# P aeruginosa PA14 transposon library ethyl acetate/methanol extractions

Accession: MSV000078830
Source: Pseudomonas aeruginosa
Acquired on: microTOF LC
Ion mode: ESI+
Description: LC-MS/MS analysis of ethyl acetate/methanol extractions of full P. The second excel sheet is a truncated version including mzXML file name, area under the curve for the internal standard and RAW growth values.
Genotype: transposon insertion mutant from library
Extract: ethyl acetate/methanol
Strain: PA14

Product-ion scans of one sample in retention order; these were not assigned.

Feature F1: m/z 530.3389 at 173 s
70.0686 (5), 120.0838 (4), 127.0908 (19), 155.0862 (27), 183.1525 (3), 217.1379 (4), 229.1600 (100), 230.1613 (10), 274.1602 (3), 284.1443 (6), 302.1554 (5), 376.2211 (2)

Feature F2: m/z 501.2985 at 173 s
136.0791 (21), 155.0855 (35), 183.1545 (42), 211.1492 (13), 213.0935 (13), 217.1361 (22), 229.1599 (15), 230.1183 (100), 233.1337 (25), 252.1377 (18), 290.1596 (16), 337.2271 (29), 365.2151 (13), 408.1993 (19)

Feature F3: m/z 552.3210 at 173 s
120.0870 (10), 209.0939 (10), 211.1486 (16), 229.1574 (49), 230.1510 (15), 233.1318 (17), 248.1200 (17), 296.1426 (23), 342.1472 (13), 343.1504 (11), 365.2245 (12), 439.1976 (100), 440.2021 (22), 495.2648 (12)

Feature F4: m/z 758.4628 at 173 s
199.1164 (7), 217.1427 (20), 218.1406 (11), 227.1120 (14), 229.1221 (14), 245.1339 (11), 268.1620 (25), 344.1852 (100), 345.1911 (16), 351.2267 (9), 415.2223 (7), 440.2545 (7), 571.5176 (8), 588.2974 (22)

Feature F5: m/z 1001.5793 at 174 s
217.1369 (16), 230.1169 (49), 233.1369 (21), 252.1434 (29), 261.1293 (25), 337.2259 (100), 338.2356 (17), 365.2262 (88), 366.2324 (20), 408.1993 (23), 484.2948 (21), 594.3235 (59), 595.3163 (26), 772.4059 (32)

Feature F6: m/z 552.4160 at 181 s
70.0688 (6), 86.0972 (4), 183.1543 (34), 211.1470 (75), 212.1530 (5), 229.1595 (100), 230.1645 (11), 296.2325 (3), 306.2234 (3), 308.1965 (6), 324.2334 (19), 342.2473 (4), 366.1952 (3), 439.2951 (4)

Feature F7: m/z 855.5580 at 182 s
197.1269 (9), 229.1713 (6), 263.1437 (35), 264.1510 (10), 280.1648 (6), 298.1815 (18), 360.1944 (100), 361.1943 (13), 395.2566 (7), 397.2498 (22), 398.2551 (8), 478.3126 (8), 496.3221 (33), 497.3341 (10)

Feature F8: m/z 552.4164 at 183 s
70.0656 (4), 155.1564 (2), 183.1520 (20), 184.1540 (3), 211.1475 (50), 212.1468 (6), 229.1578 (100), 230.1635 (6), 244.1284 (2), 306.2243 (4), 307.2271 (3), 324.2292 (6), 342.2367 (4), 421.2838 (6)

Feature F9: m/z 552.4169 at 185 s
70.0679 (5), 86.0994 (3), 126.0582 (3), 183.1520 (20), 211.1499 (36), 212.1466 (6), 229.1589 (100), 255.1763 (4), 296.2352 (5), 306.2156 (6), 308.2024 (2), 324.2296 (12), 421.2837 (3), 439.2947 (4)

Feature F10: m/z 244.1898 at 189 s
130.0643 (13), 154.0785 (13), 159.0724 (100), 160.0683 (28), 172.0794 (43), 175.0701 (11), 184.0809 (25), 185.0832 (29), 242.1481 (26)

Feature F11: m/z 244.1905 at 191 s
159.0676 (100), 172.0803 (19), 184.0702 (20), 185.0854 (42), 242.1607 (15)

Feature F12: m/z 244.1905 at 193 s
120.0866 (11), 130.0647 (12), 158.9784 (7), 159.0723 (100), 160.0774 (10), 170.0634 (12), 172.0840 (16), 173.0811 (10), 184.0843 (16), 185.0861 (9), 200.1128 (8), 224.0626 (10), 242.1543 (27)

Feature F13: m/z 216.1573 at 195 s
110.9092 (2), 118.0696 (4), 120.0517 (4), 130.0691 (4), 158.0636 (6), 159.0702 (100), 160.0759 (12), 169.1421 (3), 172.0794 (20), 173.0910 (3), 199.0773 (3), 214.0816 (5)

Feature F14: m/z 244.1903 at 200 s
120.0448 (7), 130.0720 (11), 134.1010 (8), 159.0704 (100), 160.0779 (18), 168.0909 (11), 172.0808 (23), 173.0879 (9), 178.1201 (5), 184.0816 (14), 185.0816 (7), 186.1022 (6), 187.0861 (8), 242.1599 (10)

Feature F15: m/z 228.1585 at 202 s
104.0639 (6), 130.0664 (13), 145.0176 (4), 158.0628 (8), 159.0714 (100), 160.0756 (25), 172.0822 (19), 179.0608 (4), 180.0637 (11), 184.0781 (6), 185.0822 (8), 186.0884 (7), 198.0965 (13), 199.1028 (9)

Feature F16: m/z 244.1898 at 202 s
81.0689 (9), 116.0559 (8), 144.8718 (7), 159.0696 (100), 160.0721 (10), 168.0827 (13), 172.0817 (8), 173.0860 (10), 175.0708 (7), 184.0817 (32), 242.1613 (22)

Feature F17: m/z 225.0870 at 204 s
120.0512 (3), 152.0491 (9), 153.0511 (8), 170.0651 (8), 171.0614 (6), 179.0629 (100), 180.0659 (12), 182.0799 (2), 185.1548 (3), 197.0807 (3), 198.0860 (2), 207.0617 (30), 208.0677 (5)

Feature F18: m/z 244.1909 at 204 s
120.0722 (8), 130.0787 (14), 159.0709 (100), 160.0748 (23), 169.0916 (8), 171.1034 (11), 172.0784 (60), 173.0781 (22), 184.0854 (18), 185.0854 (22), 193.0609 (8), 237.0886 (10), 242.1522 (25)

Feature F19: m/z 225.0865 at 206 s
152.0560 (5), 153.0594 (6), 170.0631 (3), 171.0594 (9), 172.0556 (4), 179.0638 (100), 180.0628 (11), 181.0718 (5), 184.0793 (3), 185.0857 (2), 198.0798 (7), 207.0592 (37), 208.0683 (6)

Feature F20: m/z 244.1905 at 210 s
120.0388 (7), 131.0725 (7), 159.0688 (100), 159.1863 (6), 160.0722 (20), 161.0614 (6), 168.0813 (9), 172.0706 (37), 173.0793 (14), 184.0798 (40), 185.0847 (8), 197.0931 (8), 198.0877 (7), 242.1667 (11)

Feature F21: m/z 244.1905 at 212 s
144.0818 (4), 154.0812 (5), 159.0709 (100), 160.0763 (12), 168.0816 (6), 172.0773 (38), 173.0992 (6), 177.0403 (5), 184.0873 (11), 185.0826 (18), 187.0898 (7), 198.0919 (5), 200.1208 (5), 242.1626 (12)

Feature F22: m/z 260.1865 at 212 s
105.0343 (12), 130.0567 (8), 144.0894 (8), 146.0625 (32), 159.0720 (29), 162.0463 (8), 175.0634 (100), 176.0747 (21), 186.0876 (14), 188.0834 (14), 189.1219 (7), 258.1903 (29)

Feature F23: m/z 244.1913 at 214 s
130.0645 (4), 145.0557 (7), 146.0653 (4), 158.0634 (11), 159.0710 (100), 160.0753 (19), 172.0790 (34), 173.0856 (13), 174.1691 (6), 184.0791 (15), 185.0822 (8), 186.0914 (8), 198.0889 (5), 242.1565 (14)

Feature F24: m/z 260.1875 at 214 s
131.0915 (10), 148.0688 (12), 158.0652 (26), 159.0695 (100), 160.0732 (11), 163.0628 (18), 172.0777 (24), 175.0640 (74), 176.0670 (13), 186.1019 (32), 187.0987 (17), 188.0741 (40), 201.0876 (10), 202.0922 (12)

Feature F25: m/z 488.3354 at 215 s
179.1335 (51), 185.1379 (69), 187.1206 (45), 230.9364 (39), 244.1686 (84), 281.1927 (100), 337.2468 (45), 395.2557 (39), 408.2618 (69), 413.2618 (90), 414.2597 (53), 431.1782 (67), 440.2524 (39), 470.2958 (55)

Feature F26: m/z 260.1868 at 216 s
116.0488 (10), 130.0718 (11), 146.0643 (44), 147.0720 (19), 159.0723 (29), 172.0808 (20), 175.0657 (100), 176.0704 (22), 186.0872 (15), 200.1037 (13), 202.0923 (14), 218.1199 (12), 243.1638 (13), 258.1850 (18)

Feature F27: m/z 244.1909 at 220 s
118.0694 (4), 130.0688 (5), 158.0634 (4), 159.0706 (100), 160.0758 (23), 161.0796 (4), 170.0715 (4), 172.0790 (50), 173.0832 (8), 184.0815 (22), 185.0840 (12), 186.0930 (3), 198.0974 (4), 242.1593 (18)

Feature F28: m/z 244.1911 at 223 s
130.0679 (7), 145.0553 (6), 154.0815 (3), 159.0706 (100), 160.0760 (18), 162.0628 (3), 172.0771 (23), 173.0863 (19), 174.0856 (3), 184.0814 (11), 185.0874 (15), 186.0921 (6), 207.8132 (3), 242.1561 (9)

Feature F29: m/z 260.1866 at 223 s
147.0699 (14), 158.0578 (19), 159.0730 (61), 161.0662 (9), 162.0673 (10), 175.0656 (100), 176.0653 (21), 177.0745 (15), 186.0663 (22), 187.0972 (14), 188.0729 (19), 198.9596 (10), 213.8662 (10), 258.1858 (48)

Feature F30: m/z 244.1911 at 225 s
131.0692 (3), 132.0831 (3), 142.0691 (3), 146.0627 (3), 159.0711 (100), 160.0759 (17), 162.0576 (2), 168.0858 (3), 172.0780 (40), 173.0851 (12), 184.0781 (17), 185.0829 (6), 186.0934 (3), 242.1535 (12)

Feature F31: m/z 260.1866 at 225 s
104.0504 (11), 144.0513 (12), 146.0571 (13), 147.0682 (20), 159.0698 (60), 175.0680 (100), 176.0693 (30), 184.0807 (27), 186.0927 (31), 187.0892 (12), 188.0768 (15), 202.0846 (18), 214.1272 (16), 258.1874 (35)

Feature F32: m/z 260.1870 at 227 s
130.0685 (19), 131.0474 (11), 147.0681 (19), 159.0719 (93), 160.0705 (16), 162.0587 (25), 172.0786 (33), 175.0667 (100), 176.0713 (40), 186.0970 (27), 188.0763 (13), 189.0784 (24), 200.1098 (12), 258.1943 (23)

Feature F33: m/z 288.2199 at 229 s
158.0667 (11), 159.0706 (41), 160.0728 (10), 172.0755 (12), 173.0803 (10), 175.0615 (6), 177.0999 (5), 184.0839 (16), 185.0941 (6), 198.0980 (16), 205.0474 (6), 270.1906 (100), 271.1927 (17), 286.1815 (13)

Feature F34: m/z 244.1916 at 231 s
120.0446 (4), 130.0676 (6), 158.0655 (3), 159.0711 (100), 160.0762 (20), 161.0758 (3), 168.0945 (3), 172.0773 (44), 173.0863 (16), 184.0807 (24), 185.0863 (19), 186.0903 (5), 198.0948 (4), 242.1595 (14)

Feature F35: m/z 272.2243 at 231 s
102.0964 (9), 158.0634 (7), 159.0723 (97), 160.0742 (21), 168.0835 (25), 172.0782 (65), 173.0816 (13), 184.0781 (65), 185.0837 (30), 186.0932 (9), 198.0940 (20), 199.1130 (7), 200.0766 (7), 270.1894 (100)

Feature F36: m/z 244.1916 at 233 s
130.0670 (3), 156.0788 (3), 158.0645 (5), 159.0715 (100), 160.0769 (13), 167.0759 (6), 168.0874 (8), 172.0787 (53), 173.0839 (14), 184.0804 (91), 185.0864 (47), 186.0919 (13), 198.0965 (4), 242.1577 (62)

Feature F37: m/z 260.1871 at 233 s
146.0661 (16), 147.0727 (20), 148.0654 (8), 158.0578 (15), 159.0721 (42), 160.0759 (16), 162.0604 (32), 172.0754 (26), 175.0673 (100), 176.0733 (14), 183.0711 (9), 186.0952 (24), 188.0763 (17), 258.1898 (57)

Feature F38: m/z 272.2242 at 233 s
145.0559 (5), 159.0716 (82), 160.0754 (7), 161.0757 (5), 168.0849 (11), 169.0840 (6), 172.0785 (54), 173.0841 (14), 184.0807 (64), 185.0849 (60), 186.0878 (15), 187.0930 (6), 203.8360 (5), 270.1895 (100)

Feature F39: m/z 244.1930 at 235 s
130.0696 (3), 158.0638 (4), 159.0719 (100), 160.0745 (14), 172.0792 (37), 173.0842 (7), 186.0941 (2)

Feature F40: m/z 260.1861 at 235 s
146.0633 (10), 147.0691 (28), 159.0713 (70), 160.0809 (7), 162.0553 (18), 163.0462 (8), 172.0805 (21), 175.0654 (100), 176.0702 (41), 186.0907 (9), 188.0700 (19), 189.0828 (14), 215.1359 (6), 258.1827 (55)

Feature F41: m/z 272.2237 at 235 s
146.0551 (5), 154.0657 (7), 159.0686 (100), 160.0778 (22), 162.0629 (9), 168.0724 (6), 172.0797 (44), 173.0836 (20), 184.0777 (60), 185.0858 (53), 186.0928 (35), 198.0947 (8), 214.1180 (6), 270.1876 (85)

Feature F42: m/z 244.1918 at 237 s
117.0599 (2), 158.0620 (3), 159.0706 (100), 160.0752 (12), 172.0785 (31), 173.0825 (3), 176.0748 (2), 183.0701 (2), 184.0789 (14), 185.0872 (3), 186.0899 (3), 242.1582 (6)

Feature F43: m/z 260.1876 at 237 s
146.0649 (32), 147.0717 (30), 158.0639 (12), 159.0703 (66), 160.0701 (7), 162.0573 (16), 172.0780 (25), 174.0613 (11), 175.0655 (100), 176.0759 (21), 186.0932 (14), 188.0722 (22), 189.0791 (8), 258.1841 (48)

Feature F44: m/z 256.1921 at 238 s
105.0344 (51), 107.0296 (48), 147.0735 (52), 158.0708 (59), 159.0754 (100), 160.0806 (38), 172.0745 (49), 179.9870 (41), 184.0806 (82), 185.0938 (67), 186.0772 (55), 187.0938 (32), 189.0782 (27), 195.0942 (30)

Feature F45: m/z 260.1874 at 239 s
146.0613 (14), 147.0700 (9), 158.0651 (15), 159.0706 (100), 160.0726 (10), 162.0586 (22), 172.0790 (44), 173.0831 (8), 175.0650 (56), 176.0723 (20), 186.0930 (51), 187.0975 (8), 188.0731 (9), 258.1855 (22)

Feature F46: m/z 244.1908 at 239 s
116.0348 (9), 120.0793 (6), 130.0715 (5), 145.0478 (5), 158.0711 (5), 159.0688 (100), 160.0769 (17), 172.0796 (21), 173.0853 (4), 174.0595 (5), 184.0785 (4), 186.0739 (6), 199.0717 (7), 242.1703 (6)

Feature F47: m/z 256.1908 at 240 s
130.0352 (14), 131.0738 (18), 159.0699 (100), 160.0779 (14), 172.0800 (58), 173.0853 (32), 175.0687 (18), 184.0810 (49), 185.0849 (41), 186.0878 (56), 188.0719 (16), 198.0886 (14), 224.1061 (8)

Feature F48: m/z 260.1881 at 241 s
146.0659 (13), 147.0704 (16), 158.0690 (8), 159.0727 (53), 160.0759 (13), 162.0602 (11), 163.0603 (7), 172.0794 (21), 173.0834 (10), 175.0670 (100), 176.0733 (18), 186.0934 (23), 188.0756 (21), 258.1876 (40)

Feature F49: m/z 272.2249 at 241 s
145.0549 (3), 158.0619 (3), 159.0718 (57), 160.0750 (8), 168.0897 (7), 172.0807 (36), 173.0835 (12), 184.0789 (50), 185.0860 (39), 186.0906 (7), 187.0952 (4), 198.0968 (9), 228.1320 (2), 270.1891 (100)

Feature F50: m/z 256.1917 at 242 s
104.0512 (13), 128.0521 (13), 159.0723 (100), 160.0774 (11), 172.0821 (35), 173.0843 (11), 176.0763 (21), 184.0810 (19), 185.0867 (27), 186.0630 (45), 187.0641 (11), 188.0749 (29), 198.0970 (26), 200.0755 (18)

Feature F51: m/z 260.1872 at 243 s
146.0636 (8), 147.0712 (13), 159.0731 (27), 160.0774 (7), 162.0589 (7), 172.0785 (15), 173.0837 (6), 175.0667 (100), 176.0696 (10), 177.0801 (6), 186.0659 (9), 188.0774 (16), 189.0856 (6), 258.1873 (40)

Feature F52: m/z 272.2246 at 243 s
146.0636 (6), 159.0711 (100), 160.0759 (21), 168.0831 (13), 172.0804 (47), 173.0885 (9), 175.0667 (9), 184.0795 (56), 185.0865 (53), 186.0906 (18), 187.0962 (5), 189.0795 (5), 198.0998 (10), 270.1890 (93)

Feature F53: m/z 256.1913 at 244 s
145.0562 (13), 146.0636 (11), 147.0745 (9), 158.0639 (9), 159.0729 (100), 160.0753 (34), 161.0996 (11), 172.0820 (43), 175.0741 (19), 184.0804 (50), 185.0839 (39), 186.0652 (41), 188.0777 (16), 232.9758 (10)

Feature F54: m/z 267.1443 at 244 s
145.0562 (10), 158.0559 (7), 159.0722 (40), 168.1003 (6), 172.0800 (26), 184.0786 (100), 185.0816 (29), 186.0980 (16), 194.0908 (10), 198.0892 (7), 210.0995 (7), 221.1055 (8), 265.0359 (6)

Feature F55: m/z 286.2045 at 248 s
144.0520 (41), 147.0742 (50), 163.0630 (41), 172.0792 (46), 175.0683 (75), 183.0711 (47), 184.0799 (63), 186.0617 (100), 188.0501 (57), 199.0952 (74), 200.0768 (42), 202.0834 (47), 212.1137 (43), 284.2047 (75)

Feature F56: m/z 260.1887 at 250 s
130.0698 (2), 146.0629 (15), 147.0709 (24), 148.0712 (4), 159.0694 (9), 162.0610 (3), 172.0800 (7), 174.0574 (3), 175.0665 (100), 176.0720 (14), 188.0750 (17), 189.0803 (7), 190.0870 (3), 258.1886 (24)

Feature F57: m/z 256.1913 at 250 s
132.0417 (7), 145.0554 (6), 146.0597 (10), 147.0692 (7), 158.0602 (6), 159.0702 (100), 160.0794 (12), 172.0771 (70), 173.0882 (14), 175.0651 (27), 184.0779 (35), 185.0882 (20), 188.0682 (7), 198.0974 (8)

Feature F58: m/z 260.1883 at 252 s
118.0713 (4), 119.0741 (3), 130.0711 (6), 146.0647 (12), 147.0697 (21), 148.0748 (5), 159.0715 (14), 172.0787 (7), 175.0663 (100), 176.0700 (18), 186.0590 (4), 188.0752 (15), 189.0790 (8), 258.1865 (29)

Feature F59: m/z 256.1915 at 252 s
120.0652 (14), 131.0733 (12), 145.0477 (11), 158.0643 (14), 159.0701 (100), 160.0809 (13), 172.0780 (58), 173.0768 (15), 175.0642 (24), 176.0751 (18), 184.0805 (99), 185.0840 (100), 186.0621 (31), 198.0943 (23)

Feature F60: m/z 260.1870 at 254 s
146.0629 (16), 147.0698 (22), 158.0716 (4), 159.0724 (41), 160.0704 (12), 162.0606 (4), 172.0774 (27), 173.0795 (13), 175.0669 (78), 176.0695 (12), 186.0577 (11), 188.0724 (20), 202.0912 (6), 258.1868 (100)
